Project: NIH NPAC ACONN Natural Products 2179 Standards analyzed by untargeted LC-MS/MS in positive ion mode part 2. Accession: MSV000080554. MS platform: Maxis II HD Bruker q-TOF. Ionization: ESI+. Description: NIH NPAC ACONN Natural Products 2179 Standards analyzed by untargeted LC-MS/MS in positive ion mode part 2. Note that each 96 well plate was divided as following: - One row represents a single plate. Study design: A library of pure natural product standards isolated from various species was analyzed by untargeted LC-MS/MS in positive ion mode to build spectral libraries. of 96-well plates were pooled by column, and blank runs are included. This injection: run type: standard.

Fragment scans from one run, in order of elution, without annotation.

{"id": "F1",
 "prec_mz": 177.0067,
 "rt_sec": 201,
 "mz": [76.997,77.988,86.003,86.997,91.056,95.009,96.005,97.004,104.014,105.011,108.997,116.006,117.005,118.002,125.010,126.009,146.005,147.005],
 "rel_int": [5,11,25,19,5,100,20,14,45,14,5,26,13,10,14,9,7,16]}

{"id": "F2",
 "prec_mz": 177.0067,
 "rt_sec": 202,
 "mz": [76.998,77.989,86.003,86.996,87.996,95.009,96.005,97.002,104.014,105.014,106.011,107.000,116.005,117.004,117.999,125.010,126.008,147.006],
 "rel_int": [8,7,25,17,5,100,23,9,60,11,4,3,13,11,5,5,5,9]}

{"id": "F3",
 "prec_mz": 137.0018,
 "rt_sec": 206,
 "mz": [74.977,76.999,77.988,86.004,86.953,86.993,87.981,87.999,95.010,96.000,97.004,99.005,100.985,104.013,113.020,116.006,117.999,125.011],
 "rel_int": [9,9,28,35,5,80,4,7,100,78,15,4,8,30,5,8,4,12]}

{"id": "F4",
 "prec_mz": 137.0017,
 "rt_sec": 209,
 "mz": [76.999,77.985,80.014,86.003,86.063,86.951,86.992,87.931,95.009,95.031,95.999,97.005,104.015,105.005,108.013,109.986,116.005,116.994],
 "rel_int": [7,5,8,17,4,5,100,5,99,4,73,4,42,4,8,5,22,3]}

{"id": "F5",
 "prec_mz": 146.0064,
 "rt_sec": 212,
 "mz": [76.998,78.980,86.002,86.988,88.950,90.915,92.967,95.009,96.000,104.014,115.057,115.931,116.912,118.974,125.011,134.923,137.924,138.937],
 "rel_int": [13,14,11,41,8,6,8,100,46,26,11,8,11,10,9,11,7,8]}

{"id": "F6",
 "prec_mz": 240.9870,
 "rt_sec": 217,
 "mz": [84.959,102.970,114.981,120.980,121.993,128.063,134.981,146.984,147.951,152.984,156.974,163.073,180.983,182.982,183.971,184.986,195.075,198.997],
 "rel_int": [100,18,4,4,4,3,8,9,5,4,4,4,42,4,4,3,4,13]}

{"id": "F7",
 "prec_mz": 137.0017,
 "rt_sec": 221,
 "mz": [74.010,76.995,77.988,80.010,86.004,86.993,92.986,94.984,95.009,95.999,97.003,99.007,99.978,104.015,104.998,107.988,116.005,125.010],
 "rel_int": [3,5,36,5,18,84,6,6,100,57,9,6,4,45,3,4,16,4]}

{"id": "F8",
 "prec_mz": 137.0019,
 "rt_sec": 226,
 "mz": [70.043,74.974,77.988,79.019,80.014,86.004,86.992,87.104,87.989,95.009,95.998,98.041,100.983,104.015,107.000,116.006,118.990],
 "rel_int": [3,3,16,7,6,47,65,4,5,80,100,3,5,70,5,5,7]}

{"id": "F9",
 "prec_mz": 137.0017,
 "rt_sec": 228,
 "mz": [77.989,78.991,86.004,86.889,86.991,87.930,89.064,90.002,94.989,95.010,95.998,103.969,104.013,108.012,109.990,116.005,116.979,125.005],
 "rel_int": [33,11,33,6,79,7,5,7,7,100,60,5,70,12,6,21,4,7]}

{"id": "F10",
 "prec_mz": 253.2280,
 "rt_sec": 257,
 "mz": [71.060,82.068,104.107,133.959,137.929,139.928,156.946,158.947,159.887,170.912,170.960,171.935,172.913,177.166,188.924,190.925,192.904,253.227],
 "rel_int": [71,22,17,11,33,9,10,20,25,7,13,13,9,9,14,6,10,100]}

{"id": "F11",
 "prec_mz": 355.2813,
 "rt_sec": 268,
 "mz": [85.046,97.102,107.088,131.001,136.921,137.925,147.931,155.959,193.131,260.891,268.885,272.847,272.929,277.051,279.032,313.301,332.310,355.283],
 "rel_int": [2,4,2,2,2,3,2,2,2,2,2,4,2,2,2,4,3,100]}

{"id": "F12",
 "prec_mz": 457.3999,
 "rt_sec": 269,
 "mz": [83.086,85.100,97.097,109.101,110.059,128.070,145.096,146.082,183.174,226.212,240.232,241.235,258.207,345.275,457.399],
 "rel_int": [4,5,2,2,6,11,3,4,6,2,100,13,3,7,42]}

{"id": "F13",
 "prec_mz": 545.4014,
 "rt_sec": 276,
 "mz": [87.101,95.086,97.064,123.123,170.964,192.182,254.962,264.990,266.993,293.777,340.026,349.186,388.250,500.521,528.485,529.484,542.400,545.406],
 "rel_int": [1,1,1,1,1,1,1,1,1,1,1,1,1,1,2,1,1,100]}

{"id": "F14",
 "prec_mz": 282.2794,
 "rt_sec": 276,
 "mz": [97.066,109.104,111.081,114.089,125.096,128.108,128.141,135.117,142.119,149.132,153.126,184.169,191.179,213.205,238.255,240.271,247.246,265.260],
 "rel_int": [47,59,24,26,24,49,29,36,24,48,26,35,27,23,28,24,95,100]}

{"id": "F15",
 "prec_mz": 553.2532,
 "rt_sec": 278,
 "mz": [80.951,107.069,157.092,171.086,185.007,188.924,225.040,235.103,251.049,295.266,301.213,307.105,371.990,396.768,419.185,419.233,475.312,539.183],
 "rel_int": [19,27,50,29,20,20,18,21,74,17,20,100,32,20,20,68,45,19]}

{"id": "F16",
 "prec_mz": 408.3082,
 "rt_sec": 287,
 "mz": [81.017,86.014,94.028,95.036,96.091,109.050,126.057,137.083,178.122,192.134,221.178,222.172,240.884,250.180,250.216,266.175,295.161,347.169],
 "rel_int": [7,12,21,13,14,9,7,12,19,16,73,7,8,100,12,55,7,12]}

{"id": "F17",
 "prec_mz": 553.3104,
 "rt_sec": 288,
 "mz": [79.021,175.006,193.027,223.070,225.043,251.009,251.048,252.051,285.007,299.061,307.112,308.118,363.172,364.178,419.238,420.238,475.300,476.299],
 "rel_int": [5,5,3,4,8,4,100,9,3,4,43,7,79,14,58,12,30,7]}

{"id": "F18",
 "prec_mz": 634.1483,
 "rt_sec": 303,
 "mz": [84.079,89.061,163.104,208.027,226.042,226.064,264.850,284.828,286.006,310.219,358.069,360.052,374.092,530.239,554.660,579.300,598.356,634.153],
 "rel_int": [1,1,1,1,1,1,1,1,1,1,1,1,1,1,1,1,1,100]}

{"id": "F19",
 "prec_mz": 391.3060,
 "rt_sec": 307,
 "mz": [75.025,77.002,79.019,95.016,104.057,111.057,117.069,127.094,129.072,135.081,136.083,144.190,145.073,151.112,223.075,326.094,373.225,391.308],
 "rel_int": [1,1,12,1,1,1,2,1,1,1,1,1,1,1,2,2,1,100]}

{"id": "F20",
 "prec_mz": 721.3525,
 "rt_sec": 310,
 "mz": [147.081,178.017,242.034,307.950,383.162,412.998,588.301,721.361],
 "rel_int": [1,1,1,1,1,1,1,100]}

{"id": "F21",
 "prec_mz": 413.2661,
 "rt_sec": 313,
 "mz": [83.049,119.085,120.095,121.052,151.078,177.170,191.002,202.120,223.206,231.017,247.059,279.169,282.236,301.140,345.192,364.215,372.173],
 "rel_int": [18,100,23,16,13,24,12,24,11,17,17,14,20,78,16,10,13]}

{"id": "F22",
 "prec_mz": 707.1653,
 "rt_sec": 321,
 "mz": [73.045,149.059,223.064,225.064,226.046,227.050,285.006,299.056,301.066,303.064,356.075,357.063,359.030,363.022,371.163,432.095,447.116,707.173],
 "rel_int": [1,1,2,1,1,1,1,1,2,1,1,2,1,1,1,1,1,100]}

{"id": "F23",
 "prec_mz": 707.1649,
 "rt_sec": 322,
 "mz": [105.034,167.054,172.964,229.038,232.986,249.002,293.177,344.013,344.993,357.075,358.031,371.154,375.096,440.120,529.099,532.942,688.546,707.171],
 "rel_int": [1,1,1,1,1,1,1,1,1,1,1,4,2,1,1,1,1,100]}

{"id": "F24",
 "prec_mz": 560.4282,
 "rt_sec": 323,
 "mz": [163.113,199.114,282.316,283.318,298.309,324.330,325.327,516.442,560.434],
 "rel_int": [2,2,89,10,16,12,3,2,100]}

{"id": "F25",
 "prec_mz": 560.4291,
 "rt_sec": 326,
 "mz": [282.315,283.316,298.310,299.317,560.436],
 "rel_int": [100,13,20,4,45]}

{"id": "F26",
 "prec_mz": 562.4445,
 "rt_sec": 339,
 "mz": [81.070,129.070,133.100,142.084,268.299,280.303,282.280,282.314,283.317,298.310,299.312,310.311,322.316,498.443,516.443,517.453,544.438,562.450],
 "rel_int": [9,11,14,8,12,36,36,44,15,31,11,52,12,10,75,17,23,100]}

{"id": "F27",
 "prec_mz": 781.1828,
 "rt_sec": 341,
 "mz": [80.945,86.096,104.106,119.089,184.073,287.020,299.052,300.058,325.273,355.064,356.080,359.060,431.099,433.081,570.098,613.836,779.554,781.189],
 "rel_int": [2,2,2,2,7,2,2,2,2,3,2,2,2,2,2,2,2,100]}

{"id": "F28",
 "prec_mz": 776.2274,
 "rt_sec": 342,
 "mz": [73.046,91.056,167.054,223.065,225.042,226.043,281.055,285.011,286.014,299.063,300.066,355.072,356.069,359.029,371.105,372.103,429.094,445.118],
 "rel_int": [24,20,22,33,52,14,15,42,19,100,12,59,13,31,40,18,22,15]}

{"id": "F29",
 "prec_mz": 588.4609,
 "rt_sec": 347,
 "mz": [82.943,85.101,86.083,96.925,157.104,169.129,212.098,217.122,237.110,310.348,311.351,312.347,326.304,326.344,327.343,352.358,353.375,588.467],
 "rel_int": [2,2,2,2,3,3,3,3,3,100,19,2,4,22,3,3,3,71]}

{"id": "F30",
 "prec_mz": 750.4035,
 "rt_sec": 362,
 "mz": [331.147,333.065,653.323,693.353,694.357,695.359,709.382,710.388,711.379,712.387],
 "rel_int": [4,2,4,14,5,4,100,40,37,5]}

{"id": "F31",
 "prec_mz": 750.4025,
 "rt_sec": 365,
 "mz": [331.147,333.069,387.209,471.155,487.181,653.316,693.351,694.355,695.354,709.384,710.386,711.384,712.381],
 "rel_int": [5,3,4,2,3,3,18,6,7,100,35,32,5]}

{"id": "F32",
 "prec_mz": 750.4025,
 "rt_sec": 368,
 "mz": [147.117,331.144,487.191,505.198,653.325,693.351,694.344,695.352,709.294,709.383,710.390,711.380,712.384],
 "rel_int": [3,4,3,2,4,15,6,7,3,100,42,36,3]}

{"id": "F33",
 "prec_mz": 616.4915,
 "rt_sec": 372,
 "mz": [145.099,226.952,338.380,339.384,352.398,354.374,355.379,380.393,572.505,616.497],
 "rel_int": [3,3,100,18,3,30,5,6,3,82]}

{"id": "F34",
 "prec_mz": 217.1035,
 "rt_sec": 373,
 "mz": [134.082,135.079,141.927,144.993,147.992,153.941,170.958,188.050],
 "rel_int": [93,58,61,77,79,100,92,73]}

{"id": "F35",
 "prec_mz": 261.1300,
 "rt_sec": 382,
 "mz": [91.062,103.052,108.081,116.972,122.061,144.187,152.992,158.946,161.089,163.845,170.998,188.075,189.006,194.011,196.979,204.006,233.897,261.132],
 "rel_int": [6,4,4,7,4,4,4,4,5,7,12,4,7,6,4,6,5,100]}

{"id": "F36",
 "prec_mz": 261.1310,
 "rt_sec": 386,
 "mz": [105.043,105.070,107.049,115.964,116.971,128.069,132.055,137.026,146.071,152.985,156.966,161.100,166.960,202.953,215.889,228.905,230.862,261.130],
 "rel_int": [5,5,6,8,8,8,6,5,5,10,7,6,7,5,5,8,4,100]}

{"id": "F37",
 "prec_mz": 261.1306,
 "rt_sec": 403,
 "mz": [92.951,105.074,107.037,128.967,132.917,138.103,139.074,146.072,162.951,163.115,169.017,170.995,176.001,189.004,194.011,210.886,220.878,261.131],
 "rel_int": [4,7,6,6,6,5,6,16,6,9,6,14,10,8,14,4,5,100]}

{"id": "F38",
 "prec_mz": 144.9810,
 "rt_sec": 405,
 "mz": [98.949,103.939,108.947,121.967,131.962,139.953],
 "rel_int": [12,5,4,100,16,5]}

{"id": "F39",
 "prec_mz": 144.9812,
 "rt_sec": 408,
 "mz": [80.939,90.942,98.949,103.956,121.965,131.961],
 "rel_int": [24,13,5,3,100,53]}

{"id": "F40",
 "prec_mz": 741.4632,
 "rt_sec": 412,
 "mz": [147.117,251.048,307.109,327.078,383.142,384.146,439.206,440.208,495.268,496.269,551.333,552.335,607.395,608.397,663.459,664.463,665.465,685.444],
 "rel_int": [5,5,5,15,35,7,49,12,89,22,46,18,54,22,100,31,8,5]}

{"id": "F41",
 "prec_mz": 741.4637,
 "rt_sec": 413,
 "mz": [251.047,307.111,327.079,328.083,383.144,384.148,439.205,440.206,495.268,496.273,551.334,552.333,607.396,608.399,609.400,663.457,664.460,685.441],
 "rel_int": [8,4,29,4,44,11,74,17,100,28,50,15,59,26,4,96,25,11]}

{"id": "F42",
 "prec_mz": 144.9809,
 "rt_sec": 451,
 "mz": [90.936,98.948,103.955,121.967,131.961],
 "rel_int": [10,27,5,100,35]}

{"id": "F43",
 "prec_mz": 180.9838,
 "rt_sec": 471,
 "mz": [72.935,79.019,84.940,84.957,90.947,102.916,113.963,120.924,121.933,122.941,136.959,137.925,152.950,152.986,157.977,159.009,170.963,175.951],
 "rel_int": [24,56,18,42,18,19,19,22,28,33,45,34,100,28,19,19,31,21]}

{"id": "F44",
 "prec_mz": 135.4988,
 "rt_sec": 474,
 "mz": [70.977,71.928,72.937,76.998,77.989,79.017,86.002,86.991,87.893,90.947,95.009,95.998,100.942,104.014,105.005,108.958,116.917,119.933],
 "rel_int": [11,32,21,12,23,9,48,72,10,72,89,84,11,100,10,25,9,13]}

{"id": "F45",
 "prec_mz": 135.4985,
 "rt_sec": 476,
 "mz": [71.931,72.936,72.989,77.000,77.987,86.002,86.993,89.940,89.964,90.947,91.957,95.008,95.998,104.016,106.001,108.957,109.988,120.947],
 "rel_int": [9,30,10,15,29,35,35,8,9,48,11,100,85,44,9,17,8,14]}

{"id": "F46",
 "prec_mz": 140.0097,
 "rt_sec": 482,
 "mz": [78.997,80.992,85.973,88.980,93.982,95.011,97.008,99.005,105.960,110.010,117.000,118.016,119.017,122.983,124.967,125.003,125.971,136.977],
 "rel_int": [57,53,16,9,13,13,100,63,10,26,9,10,11,10,45,17,17,8]}

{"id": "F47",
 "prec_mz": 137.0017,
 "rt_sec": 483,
 "mz": [74.972,76.998,77.988,79.022,82.012,86.003,86.993,95.009,95.999,97.001,99.979,104.014,108.011,116.006,118.947,119.919,120.960,125.013],
 "rel_int": [3,8,15,3,3,27,88,100,61,7,3,51,3,12,4,3,4,13]}

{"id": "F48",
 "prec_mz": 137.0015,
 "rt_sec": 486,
 "mz": [72.935,76.998,77.987,86.004,86.992,87.929,87.999,91.946,94.967,95.009,95.999,97.003,104.015,107.002,108.012,116.006,120.963],
 "rel_int": [3,3,25,17,58,3,2,2,4,100,68,6,33,3,5,13,2]}

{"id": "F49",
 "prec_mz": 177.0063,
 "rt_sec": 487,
 "mz": [76.997,77.987,86.003,86.994,87.988,95.009,96.007,104.014,105.012,107.992,108.995,116.006,117.003,118.000,125.011,126.008,146.008,147.004],
 "rel_int": [11,8,36,19,4,100,35,53,11,5,4,25,14,11,13,10,10,6]}

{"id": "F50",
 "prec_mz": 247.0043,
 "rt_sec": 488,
 "mz": [90.904,97.008,99.003,125.001,125.973,126.925,140.997,143.013,143.984,153.894,159.007,168.918,168.992,171.907,186.929,187.002,189.917,204.943],
 "rel_int": [5,4,6,15,5,4,17,47,34,15,100,28,32,30,39,62,8,10]}

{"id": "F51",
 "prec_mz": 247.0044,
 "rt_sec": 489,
 "mz": [90.903,125.001,125.969,140.996,142.991,143.012,143.983,144.014,153.894,159.007,168.918,168.992,171.904,171.980,186.929,187.002,189.911,204.938],
 "rel_int": [6,26,5,18,4,44,26,3,23,100,19,29,23,4,39,71,8,3]}

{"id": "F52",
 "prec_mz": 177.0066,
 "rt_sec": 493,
 "mz": [76.998,86.003,86.995,95.009,96.007,97.001,97.994,104.014,105.012,108.991,116.006,117.006,117.999,125.012,126.008,146.007,147.007,148.005],
 "rel_int": [7,29,17,100,37,16,4,39,10,4,23,16,11,7,9,5,14,4]}

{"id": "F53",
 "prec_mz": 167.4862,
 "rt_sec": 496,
 "mz": [78.014,79.020,90.946,97.007,100.000,101.003,101.998,108.015,109.006,111.007,116.909,123.990,134.919,134.957,150.952,152.931,152.967,155.953],
 "rel_int": [12,27,34,21,79,16,54,23,30,13,25,31,14,100,19,20,39,13]}

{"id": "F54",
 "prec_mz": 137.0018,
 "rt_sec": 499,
 "mz": [76.999,77.987,78.975,86.005,86.994,87.925,87.998,95.009,95.997,97.005,99.008,100.010,102.951,104.013,108.010,116.005,120.959,125.012],
 "rel_int": [17,18,6,42,77,7,6,100,49,14,10,7,8,62,11,22,6,8]}

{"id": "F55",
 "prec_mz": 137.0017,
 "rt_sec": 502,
 "mz": [76.997,77.988,78.011,80.013,85.984,86.004,86.992,87.044,95.009,96.000,97.001,99.005,102.937,104.015,105.017,116.008,116.989,125.967],
 "rel_int": [10,23,4,6,8,14,100,4,93,57,6,4,5,64,4,14,5,5]}

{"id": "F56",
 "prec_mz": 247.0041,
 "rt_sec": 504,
 "mz": [90.902,108.912,125.002,125.968,140.997,143.012,143.983,153.894,159.006,166.994,168.917,168.992,171.904,171.979,186.927,187.002,189.915,204.935],
 "rel_int": [8,6,14,8,14,40,32,20,100,5,19,23,38,5,36,83,8,5]}

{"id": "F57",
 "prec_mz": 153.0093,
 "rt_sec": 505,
 "mz": [72.934,78.995,79.021,87.903,88.914,88.992,90.947,97.008,101.014,104.956,104.995,108.990,110.018,123.009,135.929,139.001,140.980,141.016],
 "rel_int": [15,36,17,9,9,12,18,100,16,14,11,10,13,14,13,11,30,22]}
